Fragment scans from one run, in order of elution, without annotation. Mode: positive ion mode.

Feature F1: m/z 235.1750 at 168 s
120.9562 100
150.9722 80
104.9634 71
138.9678 49
122.9724 43
133.9136 21
132.9061 13
156.9813 13
132.9445 12
106.9577 11
105.9613 11
168.9881 10
82.9230 9
180.0930 9
117.0394 9
140.0517 8
133.9611 8
176.8752 8
149.9112 7
88.9800 6
125.1358 6
150.9171 6

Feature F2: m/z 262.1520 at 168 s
246.1189 100
247.1264 36
186.0985 24
262.1516 24
203.1357 14
232.0973 12
187.1039 12
204.1359 9
91.0539 8
172.0779 8
202.1270 7
248.1270 7
233.1016 4
232.1113 4
184.1254 4
131.9993 4
145.0681 4
141.0777 3
146.1105 3
231.0983 3
117.0593 3
119.0768 3

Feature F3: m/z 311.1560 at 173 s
209.8784 100
210.8837 73
211.8846 35
227.8874 32
164.1259 17
254.8492 16
211.8713 14
198.9397 11
250.9068 10
246.9030 9
229.8877 9
129.0776 8
192.8845 6
228.8962 6
226.9313 6
212.8802 6
139.9561 6
154.8883 5
183.0473 5
226.9940 5
176.1170 4
228.9087 4

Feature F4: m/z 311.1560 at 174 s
209.8806 100
210.8823 77
227.8935 26
211.8740 23
198.9406 22
228.8868 16
163.8999 15
192.8744 15
212.8778 14
229.8942 12
210.9372 12
84.0547 12
245.9037 11
236.9243 9
258.9024 8
164.9369 8
91.0585 8
226.9389 7
246.9000 7
189.1808 7
228.8987 6
64.9008 6

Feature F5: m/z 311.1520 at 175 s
209.8804 100
210.8808 90
211.8772 55
227.8906 38
229.8963 26
198.9358 21
210.9379 20
180.9251 18
228.9570 15
120.9587 13
216.9496 13
311.1543 13
266.0268 13
97.0696 12
138.9641 12
212.8762 11
228.8909 10
182.9123 9
214.8930 9
120.0935 8
180.0736 7
184.0834 7

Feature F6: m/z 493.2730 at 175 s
135.0843 100
107.0530 24
173.1002 11
340.1720 10
209.1241 7
136.0939 6
136.0835 5
346.9212 5
95.0541 4
116.0681 2
180.9324 2
108.0551 2
142.0906 2
322.8784 2
135.1153 2
80.0590 2
373.1148 2
269.8591 2
270.9421 2
316.8702 2
380.3126 2
189.0409 2

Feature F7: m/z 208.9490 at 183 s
120.9571 100
138.9692 25
104.9671 22
96.9679 22
140.0294 15
122.9548 10
105.9601 6
106.0360 6
156.9785 5
78.9876 4
120.0482 4
96.9846 4
111.0468 4
140.9731 4
117.0694 4
166.9691 4
85.0286 3
140.9637 3
122.0982 3
78.0041 2
132.9109 2
84.9695 2

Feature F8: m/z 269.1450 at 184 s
138.9689 100
120.9581 86
71.9314 31
156.9808 16
74.9405 16
198.9357 12
132.9107 9
96.9635 7
110.0592 7
180.0848 7
168.9322 6
134.0991 6
209.8782 5
70.0696 5
179.0934 4
141.9651 4
70.0457 4
122.9414 4
125.0479 4
92.0580 4
158.9735 4
115.9619 4

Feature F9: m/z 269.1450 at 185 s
120.9574 100
138.9701 49
156.9765 17
198.9352 15
115.9718 9
118.0719 6
158.9751 6
96.9641 6
117.9395 6
229.9119 6
103.9793 6
180.9258 5
224.1411 5
140.9729 5
211.0841 4
194.8756 4
210.1311 3
72.9397 3
173.0973 3
71.9337 3
81.0735 3
100.9573 3

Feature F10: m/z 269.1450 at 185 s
138.9683 100
120.9569 80
156.9803 18
99.9936 17
121.9517 14
182.9291 11
96.9620 10
81.0356 6
104.9624 6
101.0268 6
98.0404 5
224.1146 5
186.0660 5
148.0934 4
150.9211 4
174.9957 4
126.9435 4
79.0534 4
100.9316 4
198.9285 4
187.1137 4
115.9673 4

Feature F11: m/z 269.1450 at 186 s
120.9554 100
138.9688 75
198.9353 14
72.9370 8
157.9881 6
139.9689 5
200.1314 5
216.9502 5
97.0322 4
165.9280 4
134.8588 4
94.9745 4
169.1047 4
113.0620 3
168.0136 3
107.0930 3
115.9680 3
181.9297 3
156.9813 3
71.0865 3
77.0480 3
113.9733 3

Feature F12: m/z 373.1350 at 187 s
343.0896 100
300.0714 15
183.0356 13
344.0920 13
271.0664 11
211.0298 11
328.0646 11
297.0806 11
283.0638 6
325.0739 6
299.0583 5
285.0453 5
229.0579 4
127.0433 4
135.0484 4
133.0682 4
184.0373 3
315.0949 3
269.0885 3
282.0559 3
193.0206 2
298.0860 2

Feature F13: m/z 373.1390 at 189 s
343.0899 100
344.0920 13
183.0338 13
300.0697 11
211.0292 9
297.0842 9
271.0679 8
328.0663 7
283.0690 5
315.0962 4
127.0442 4
325.0767 4
135.0495 4
299.0640 3
282.0629 3
229.0580 3
285.0479 3
272.0742 2
133.0682 2
168.0121 2
254.0688 2
269.0879 2

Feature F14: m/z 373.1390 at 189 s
343.0888 100
344.0912 17
183.0333 13
300.0694 13
297.0818 11
328.0648 10
271.0653 9
211.0288 9
299.0642 5
285.0465 4
283.0665 4
229.0546 3
272.0732 3
325.0785 3
315.0896 3
168.0101 3
282.0611 3
135.0470 3
269.0854 3
127.0439 2
133.0716 2
228.0441 2

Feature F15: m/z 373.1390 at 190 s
343.0902 100
344.0940 18
183.0333 15
271.0678 12
300.0676 11
297.0846 10
328.0694 7
211.0293 7
135.0482 5
299.0622 5
283.0665 4
298.0867 4
282.0611 3
168.0091 3
133.0701 3
325.0790 3
272.0754 3
201.0624 3
214.0681 2
229.0550 2
315.0935 2
301.0731 2

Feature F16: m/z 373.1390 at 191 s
343.0881 100
300.0729 19
344.0942 16
271.0659 15
183.0372 10
297.0878 9
283.0608 8
299.0716 6
211.0232 6
229.0539 5
315.0933 5
135.0486 4
269.0860 4
301.0745 4
98.0646 4
328.0645 4
282.0575 4
329.0714 3
358.0997 3
168.0090 3
214.0683 3
254.0659 3

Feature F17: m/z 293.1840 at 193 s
120.9567 100
138.9691 53
137.0564 14
140.1141 12
77.0446 9
258.8928 8
91.0518 8
105.0722 8
116.0653 7
221.1136 7
79.0572 7
93.0781 6
172.9397 5
208.9377 5
210.9012 5
205.0798 4
122.9584 4
143.0896 4
117.0680 4
180.9226 4
104.0525 4
156.9770 4

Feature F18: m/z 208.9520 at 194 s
120.9580 100
138.9687 47
104.9617 44
78.9888 29
156.9744 22
123.0230 17
122.9572 14
128.9551 12
120.0548 11
96.9564 8
140.9727 8
96.9659 8
85.9376 6
100.0275 5
166.9646 4
121.0895 3
128.0632 3
154.0795 3
128.0514 3
78.0374 3
96.0938 3
129.0697 3

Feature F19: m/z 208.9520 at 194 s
120.9566 100
138.9691 66
96.9641 42
146.0717 36
78.9865 34
104.9615 34
72.0481 24
122.9537 12
79.9864 11
139.9711 10
100.9552 9
120.0523 9
149.9540 9
165.0737 9
128.0560 6
122.9738 6
69.0761 5
106.9605 5
78.0106 5
107.0548 5
148.0927 5
175.0777 5

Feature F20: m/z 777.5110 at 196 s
777.5128 100
391.2036 34
303.1490 19
479.2559 17
347.1751 17
435.2281 12
259.1218 10
305.1621 5
393.2094 5
567.3157 5
348.1882 3
392.1929 3
349.1885 2
304.1510 2
280.9888 2
629.4286 2
497.3623 1
215.0889 1
585.4193 1
481.2682 1
480.2668 1
630.4437 1

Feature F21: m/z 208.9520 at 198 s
120.9583 100
138.9708 28
104.9598 20
122.9531 13
121.9597 10
96.9629 8
146.0667 8
96.0867 6
121.0891 6
77.0396 5
78.9839 5
140.9643 5
106.0795 5
148.9536 5
163.0522 4
98.1092 3
100.0211 3
104.0207 3
198.9390 3
103.0388 3
69.0735 3
102.0415 3

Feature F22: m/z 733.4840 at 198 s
733.4863 100
391.2009 30
347.1766 28
259.1208 17
303.1458 16
435.2287 16
305.1631 6
393.2025 6
523.2901 4
348.1866 4
541.3868 4
349.1855 3
480.2868 3
585.4176 3
304.1566 2
215.1011 2
439.7945 2
326.1897 2
656.7264 1
497.3461 1
260.1237 1
207.0925 1

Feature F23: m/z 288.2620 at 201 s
88.0798 100
106.0897 89
227.2074 19
70.0675 12
270.2534 9
79.0561 6
107.0922 6
95.0899 5
89.0816 5
226.2252 4
71.0878 4
81.0728 3
91.0588 3
154.0670 3
104.9899 3
73.0061 2
174.1349 2
103.0565 2
182.9199 2
137.1061 2
151.0885 2
227.2341 2

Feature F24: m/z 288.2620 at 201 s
106.0903 100
88.0794 99
70.0689 28
227.2070 24
95.0905 13
137.1116 9
85.1044 8
109.1024 6
96.0960 6
139.0248 6
270.2555 6
228.2111 6
192.0723 5
200.9367 4
123.1249 4
105.0738 4
155.0937 4
107.0547 3
107.0951 3
198.0878 3
102.0164 3
108.0873 3

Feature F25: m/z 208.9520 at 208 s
120.9570 100
138.9690 49
102.0430 21
140.1465 15
152.0701 14
104.9640 13
78.9909 13
139.9693 12
96.9617 11
120.0457 11
150.0717 10
122.9527 9
78.9841 9
121.9574 9
104.0246 8
160.9785 8
139.9493 8
151.9126 8
105.0186 5
132.0469 5
167.0777 5
91.0679 5

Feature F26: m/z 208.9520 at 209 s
120.9573 100
104.9623 29
96.9646 28
78.9905 26
138.9655 20
120.0508 12
91.0523 11
140.9686 10
152.0571 6
148.9503 6
72.0476 6
128.0510 6
192.8845 6
156.9733 5
72.9560 5
113.0059 5
146.0701 5
179.0911 4
121.9539 4
125.1000 4
70.0706 4
174.0872 4

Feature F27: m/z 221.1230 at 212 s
120.9576 100
138.9691 30
122.9568 11
187.0748 6
105.0718 6
140.9626 5
175.1115 5
145.0732 5
113.9684 5
97.9732 4
121.9589 4
140.9760 3
131.0504 3
156.9738 3
210.0529 3
143.0811 2
192.9848 2
119.0898 2
140.9100 2
190.0806 2
107.0860 2
165.0698 2

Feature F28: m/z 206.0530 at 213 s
120.9565 100
138.9697 47
78.9862 37
104.9605 31
132.0480 23
165.0823 14
102.0418 13
72.0477 10
107.0547 9
178.0529 9
84.9611 8
98.9643 8
156.9779 7
122.0669 7
166.9595 7
81.0747 6
121.9574 6
128.0529 5
146.0636 5
91.0622 5
103.0062 5
105.0046 5

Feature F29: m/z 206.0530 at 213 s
120.9571 100
138.9684 40
78.9893 20
93.0785 18
104.9607 17
132.0483 11
148.9515 10
166.9629 9
120.0521 7
121.9542 7
72.0469 7
91.0579 7
156.9787 6
78.0040 6
81.0768 6
77.0376 5
167.9235 5
103.0597 5
115.0433 4
119.9120 4
104.0549 4
106.0288 4

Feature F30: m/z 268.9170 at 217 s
138.9680 100
120.9563 81
198.9356 12
121.9567 9
124.0786 8
109.0339 7
91.0581 7
180.9233 7
81.0359 6
210.1297 6
156.9790 6
124.9905 5
198.9129 5
183.1070 4
113.9649 4
182.9197 4
184.1051 4
115.9348 4
153.9121 4
78.9692 4
121.1051 3
122.9803 3

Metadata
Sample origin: Rhizoctonia solani
MS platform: Xevo G2 Q-Tof
Preparation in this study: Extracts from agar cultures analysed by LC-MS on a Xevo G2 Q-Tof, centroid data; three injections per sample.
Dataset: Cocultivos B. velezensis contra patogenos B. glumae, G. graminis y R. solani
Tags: coculture
Accession: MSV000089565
